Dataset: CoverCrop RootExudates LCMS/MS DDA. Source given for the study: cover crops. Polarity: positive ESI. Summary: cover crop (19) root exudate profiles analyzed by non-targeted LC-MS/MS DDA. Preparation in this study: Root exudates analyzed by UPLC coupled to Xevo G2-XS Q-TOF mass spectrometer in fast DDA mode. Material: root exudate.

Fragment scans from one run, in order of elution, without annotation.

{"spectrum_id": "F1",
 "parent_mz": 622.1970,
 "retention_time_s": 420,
 "mz_array": [413.123, 265.108, 207.066, 587.177, 414.129, 355.084, 266.110, 541.167, 247.101, 208.070],
 "intensity_array": [999, 638, 421, 219, 180, 115, 62, 57, 46, 44]}

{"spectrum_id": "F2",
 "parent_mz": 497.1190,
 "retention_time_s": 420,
 "mz_array": [251.091, 265.113, 265.237, 196.179, 455.185, 149.022, 167.085, 266.228, 229.045, 207.070, 296.246, 114.091, 109.102, 262.176, 165.101, 251.135, 149.031, 323.154, 207.059, 271.254, 150.031, 223.069, 161.098, 296.757, 241.142, 265.092, 166.118, 451.241, 304.752, 324.152, 279.209, 296.738, 407.189, 439.203, 309.787, 451.254],
 "intensity_array": [999, 559, 472, 454, 371, 335, 335, 335, 329, 329, 321, 298, 289, 280, 266, 261, 257, 257, 249, 248, 234, 234, 206, 206, 202, 202, 197, 197, 192, 192, 188, 188, 188, 188, 174, 174]}

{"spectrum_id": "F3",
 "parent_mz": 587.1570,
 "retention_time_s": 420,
 "mz_array": [413.123, 355.081, 207.065, 149.024, 207.074, 247.097, 297.041, 189.052, 157.048, 414.124, 356.083, 277.070, 208.068, 339.094, 265.111, 569.175, 395.115, 363.109, 414.139, 305.068, 189.063],
 "intensity_array": [999, 829, 806, 469, 279, 203, 178, 125, 122, 122, 104, 80, 78, 62, 56, 52, 52, 51, 45, 44, 42]}

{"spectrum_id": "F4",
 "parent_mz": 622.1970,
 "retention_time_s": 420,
 "mz_array": [413.123, 265.108, 207.064, 587.174, 355.085, 414.127, 266.113, 588.178],
 "intensity_array": [999, 519, 343, 154, 148, 147, 63, 60]}

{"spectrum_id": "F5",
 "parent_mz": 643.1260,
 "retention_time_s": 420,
 "mz_array": [469.083, 567.078, 470.103, 584.279, 527.138, 265.100, 595.342, 352.996, 506.258, 634.352, 464.140, 470.081, 479.165, 327.170, 254.071, 411.043, 543.725, 423.201, 114.088, 391.166, 477.122, 157.057, 569.234, 635.333],
 "intensity_array": [999, 208, 117, 104, 80, 76, 76, 66, 65, 62, 57, 57, 56, 54, 53, 52, 52, 50, 45, 45, 45, 44, 40, 40]}

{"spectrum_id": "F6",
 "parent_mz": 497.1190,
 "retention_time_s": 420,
 "mz_array": [251.096, 252.104, 296.255, 149.026, 114.092, 215.038, 155.138, 253.180, 266.122, 131.088, 453.301, 479.304, 207.057, 199.146, 229.056, 248.216, 439.090, 90.071, 91.057, 270.242, 115.097, 411.156, 121.101, 381.058, 133.104, 207.072, 118.073, 155.130, 367.174, 108.085, 152.092, 191.118, 239.131, 254.196, 273.088, 137.065],
 "intensity_array": [999, 683, 530, 500, 476, 404, 329, 329, 329, 312, 306, 291, 289, 288, 282, 247, 247, 241, 241, 241, 235, 235, 230, 230, 218, 217, 212, 212, 206, 194, 194, 194, 194, 182, 182, 177]}

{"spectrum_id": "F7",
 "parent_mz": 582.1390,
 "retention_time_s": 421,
 "mz_array": [229.048, 207.066, 435.102, 435.115, 413.121, 525.137, 170.043, 149.023, 458.960, 376.112, 210.078, 230.052, 485.051, 525.154, 268.226, 413.140, 355.078, 414.119, 526.141, 231.066, 262.134, 267.124, 416.135, 409.181],
 "intensity_array": [999, 273, 254, 240, 216, 199, 189, 161, 109, 77, 73, 73, 72, 65, 60, 60, 59, 58, 56, 54, 51, 48, 43, 42]}

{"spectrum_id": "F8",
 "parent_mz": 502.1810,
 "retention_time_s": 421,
 "mz_array": [331.117, 403.106, 404.102, 332.120, 149.025, 421.228, 207.068, 305.117, 393.275, 81.071, 305.097, 462.144, 404.122, 101.063, 387.191, 277.148, 334.146],
 "intensity_array": [999, 955, 155, 147, 70, 66, 58, 55, 51, 50, 47, 45, 45, 43, 43, 43, 40]}

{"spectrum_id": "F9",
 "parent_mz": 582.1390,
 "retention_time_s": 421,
 "mz_array": [229.049, 435.114, 413.120, 355.078, 534.307, 207.064, 149.023, 195.142, 207.073, 539.289, 170.048, 336.237, 414.129, 230.060, 265.106, 283.165, 409.174, 526.133, 541.121, 420.177, 413.135, 537.242, 306.096, 191.067, 522.193, 399.380, 565.202, 525.159, 297.047, 229.085, 485.061, 416.140, 369.781, 376.131, 379.162, 559.286],
 "intensity_array": [999, 590, 279, 174, 154, 146, 133, 130, 130, 122, 113, 112, 110, 102, 100, 97, 81, 78, 75, 74, 71, 71, 69, 68, 64, 63, 63, 62, 61, 60, 57, 55, 52, 52, 52, 52]}

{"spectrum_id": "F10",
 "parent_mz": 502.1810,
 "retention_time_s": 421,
 "mz_array": [403.103, 331.117, 454.164, 167.079, 220.101, 207.078, 404.106, 149.021, 332.116, 190.066, 278.101, 331.143, 305.108, 281.104, 359.192, 70.066, 189.029, 235.121, 288.093, 99.043, 179.120, 97.064, 199.080, 466.246, 279.125, 395.485, 74.065, 155.125, 444.164, 202.108, 443.241],
 "intensity_array": [999, 866, 117, 110, 99, 98, 89, 84, 84, 70, 68, 61, 59, 55, 53, 53, 53, 53, 53, 51, 50, 48, 47, 47, 43, 43, 42, 42, 41, 40, 40]}

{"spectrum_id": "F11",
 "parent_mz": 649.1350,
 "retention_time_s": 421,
 "mz_array": [631.136, 475.107, 511.160, 265.111, 207.070, 414.119, 514.875, 485.213, 620.824, 594.247, 475.092, 550.238, 186.122, 461.141, 525.121, 632.292, 247.095, 632.246, 207.058, 538.700, 558.157, 573.103, 367.056, 479.214, 457.708, 640.907, 113.031, 335.123, 393.653, 539.336, 596.368, 540.815, 623.307],
 "intensity_array": [999, 620, 457, 430, 372, 302, 297, 287, 287, 276, 273, 266, 260, 234, 223, 219, 218, 218, 213, 207, 207, 207, 197, 197, 186, 186, 181, 181, 181, 181, 181, 175, 154]}

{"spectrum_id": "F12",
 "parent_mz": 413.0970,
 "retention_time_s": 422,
 "mz_array": [297.040, 149.024, 189.057, 355.081, 298.045, 207.064, 150.028, 207.072, 121.028, 190.061, 355.103, 356.103],
 "intensity_array": [999, 643, 393, 229, 176, 118, 69, 53, 52, 50, 49, 47]}

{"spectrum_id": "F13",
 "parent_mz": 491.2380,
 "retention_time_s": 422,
 "mz_array": [265.112, 149.021, 207.082, 207.066, 416.176, 445.228, 180.125, 359.297, 377.155, 365.683, 412.257, 229.044, 473.232, 297.059, 207.051, 224.148, 247.166, 449.216, 349.995, 409.132, 434.222, 450.173, 455.553, 96.063, 121.089, 369.063, 433.139, 115.032, 205.090, 363.135, 95.086, 178.124, 393.223, 194.155, 415.112],
 "intensity_array": [999, 449, 250, 240, 229, 199, 190, 186, 186, 181, 177, 173, 173, 168, 168, 164, 160, 160, 155, 151, 147, 147, 147, 142, 142, 142, 142, 134, 134, 134, 129, 129, 129, 125, 125]}

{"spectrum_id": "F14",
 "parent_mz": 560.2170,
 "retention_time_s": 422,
 "mz_array": [484.126, 149.024, 461.147, 207.064, 403.089, 224.111, 290.756, 301.155, 444.814, 356.230, 542.214, 295.314, 496.198, 441.116, 209.166, 265.099, 265.109, 403.108, 513.706, 461.124, 229.129, 387.199, 247.059, 318.196, 100.111, 149.074, 421.161, 120.087, 353.275, 444.234, 542.926, 174.095, 255.180, 412.970, 483.329, 157.052],
 "intensity_array": [999, 773, 711, 554, 460, 429, 414, 414, 414, 406, 398, 382, 367, 359, 339, 331, 325, 320, 320, 319, 312, 312, 304, 304, 296, 273, 265, 258, 258, 258, 258, 250, 250, 250, 250, 249]}

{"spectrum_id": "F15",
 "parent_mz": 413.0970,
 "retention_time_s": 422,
 "mz_array": [297.039, 149.024, 189.055, 355.083, 207.066, 298.043],
 "intensity_array": [999, 663, 363, 198, 192, 131]}

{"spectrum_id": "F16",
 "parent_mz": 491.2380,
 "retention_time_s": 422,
 "mz_array": [265.108, 149.019, 473.257, 373.213, 268.053, 100.116, 199.079, 279.215, 207.060, 210.143, 233.183, 241.098, 292.166, 296.110, 298.207, 368.967, 474.234, 429.258, 433.229, 250.081, 287.125, 120.085, 368.233, 117.058, 267.063, 83.088, 285.092, 298.047, 229.044, 141.096, 229.054, 294.103, 208.071, 255.168, 409.811, 416.214],
 "intensity_array": [999, 892, 611, 564, 541, 529, 505, 493, 482, 482, 482, 482, 482, 470, 458, 458, 458, 446, 435, 423, 423, 411, 411, 399, 399, 388, 388, 376, 364, 364, 364, 364, 352, 352, 352, 352]}

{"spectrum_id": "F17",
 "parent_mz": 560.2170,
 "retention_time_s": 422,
 "mz_array": [413.127, 304.272, 149.026, 259.098, 461.216, 415.135, 308.176, 461.142, 231.121, 544.339, 543.360, 265.112, 489.184, 514.290, 293.097, 534.269, 461.160, 279.132, 135.101, 403.108, 329.189, 551.811, 265.102, 393.167, 543.136, 443.260, 191.113, 237.082, 413.218, 500.203, 367.154, 542.308, 287.127, 431.128, 519.127, 334.038],
 "intensity_array": [999, 882, 769, 669, 669, 595, 494, 479, 475, 475, 466, 454, 437, 437, 427, 427, 413, 407, 398, 393, 388, 378, 370, 369, 369, 349, 339, 339, 339, 339, 330, 328, 320, 320, 320, 310]}

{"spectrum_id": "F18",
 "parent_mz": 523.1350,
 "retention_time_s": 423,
 "mz_array": [207.067, 229.051, 149.022, 265.102, 477.201, 279.093, 477.220, 463.258, 453.113, 451.102, 303.088, 263.091, 478.223, 215.021, 410.786, 320.178, 246.051, 506.291, 482.225, 169.093, 184.072, 189.060, 240.230, 245.037, 346.187, 114.090, 333.112, 443.300, 460.179, 478.198, 205.046, 245.046, 301.072, 449.201, 264.090, 419.098],
 "intensity_array": [999, 917, 868, 763, 566, 389, 325, 322, 301, 270, 269, 243, 241, 237, 230, 223, 213, 209, 184, 181, 181, 177, 174, 158, 156, 149, 149, 149, 142, 142, 138, 137, 135, 131, 128, 128]}

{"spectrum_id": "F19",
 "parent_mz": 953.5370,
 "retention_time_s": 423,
 "mz_array": [849.479, 940.124, 868.595, 546.262, 445.268, 653.400, 946.587, 889.373, 946.711, 547.240, 868.560, 793.409, 122.076, 445.281, 447.283, 480.179, 99.047, 583.173, 465.440, 740.281, 451.301, 606.263, 627.175, 859.116, 946.005, 450.266, 861.502, 465.174, 601.478, 753.478, 265.100, 407.262, 568.221, 782.828, 848.376, 882.344],
 "intensity_array": [999, 759, 573, 559, 546, 546, 546, 533, 533, 519, 519, 506, 493, 466, 453, 453, 426, 426, 400, 400, 386, 373, 373, 373, 346, 333, 333, 320, 320, 320, 306, 306, 293, 280, 280, 280]}

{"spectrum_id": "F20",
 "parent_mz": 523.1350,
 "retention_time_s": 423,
 "mz_array": [477.204, 265.108, 451.105, 523.132, 263.100, 477.188, 207.063, 303.085, 149.022, 229.061, 229.048, 245.042, 478.202, 318.217, 309.072, 452.106, 224.112, 230.051, 396.143, 263.089, 388.291, 453.116, 171.080, 309.111, 355.148, 462.157, 249.120, 252.143, 149.029, 479.211, 482.190, 237.198, 452.127, 189.055, 488.096, 205.069],
 "intensity_array": [999, 725, 707, 554, 548, 548, 533, 437, 402, 318, 316, 273, 241, 237, 207, 201, 195, 182, 180, 177, 171, 165, 156, 141, 141, 141, 138, 138, 135, 132, 132, 129, 123, 120, 117, 111]}

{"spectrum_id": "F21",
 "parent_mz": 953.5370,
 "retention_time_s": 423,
 "mz_array": [953.526, 445.280, 653.392, 423.292, 445.259, 868.555, 627.173, 447.246, 443.166, 918.405, 936.393, 358.086, 241.231, 653.916, 696.234, 447.289, 873.062, 844.557, 915.404, 446.280, 493.085, 869.583, 887.421, 932.520, 405.292, 650.687, 865.735, 866.982, 917.890, 937.560, 821.328, 608.159, 631.357, 855.007, 425.282],
 "intensity_array": [999, 139, 128, 76, 66, 60, 49, 38, 32, 32, 32, 30, 28, 27, 27, 26, 26, 25, 25, 24, 24, 24, 24, 24, 23, 23, 23, 23, 23, 22, 21, 20, 20, 20, 19]}

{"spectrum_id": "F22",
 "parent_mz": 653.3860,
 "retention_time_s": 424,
 "mz_array": [240.232, 599.234, 644.294, 241.236, 442.262, 285.291, 600.238],
 "intensity_array": [999, 248, 132, 121, 85, 78, 51]}

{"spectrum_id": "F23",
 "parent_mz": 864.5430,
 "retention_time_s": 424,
 "mz_array": [864.542, 653.401, 653.903, 240.232, 654.402, 423.289, 654.905, 599.234],
 "intensity_array": [999, 390, 296, 165, 124, 54, 30, 19]}

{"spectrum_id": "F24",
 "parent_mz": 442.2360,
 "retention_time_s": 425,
 "mz_array": [240.232, 241.236, 285.291, 360.008],
 "intensity_array": [999, 162, 150, 47]}

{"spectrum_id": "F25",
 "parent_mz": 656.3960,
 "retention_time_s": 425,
 "mz_array": [445.271, 446.275, 206.046, 240.232, 307.272, 447.272],
 "intensity_array": [999, 199, 185, 87, 53, 46]}

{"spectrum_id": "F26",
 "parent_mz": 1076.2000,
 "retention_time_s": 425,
 "mz_array": [1076.184, 865.045, 865.544, 864.543, 866.045, 866.545, 653.905, 653.403, 423.285, 240.237],
 "intensity_array": [999, 368, 278, 189, 109, 43, 31, 24, 22, 19]}

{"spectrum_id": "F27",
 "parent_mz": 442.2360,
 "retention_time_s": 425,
 "mz_array": [240.232, 285.290, 241.236, 360.009],
 "intensity_array": [999, 163, 147, 53]}

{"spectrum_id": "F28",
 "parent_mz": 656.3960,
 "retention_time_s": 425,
 "mz_array": [445.270, 446.273, 206.046, 240.233, 307.273],
 "intensity_array": [999, 212, 176, 89, 58]}

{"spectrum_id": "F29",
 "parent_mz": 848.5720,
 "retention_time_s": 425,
 "mz_array": [848.572, 425.290, 424.291, 423.290, 426.292, 240.233, 241.236, 242.240, 427.291],
 "intensity_array": [999, 512, 418, 327, 316, 295, 136, 35, 30]}

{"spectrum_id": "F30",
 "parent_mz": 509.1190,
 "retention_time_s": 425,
 "mz_array": [265.107, 263.092, 149.023, 207.066, 205.050, 266.111, 287.091, 264.097, 245.042, 285.074, 189.054],
 "intensity_array": [999, 529, 348, 282, 238, 126, 62, 56, 52, 47, 44]}
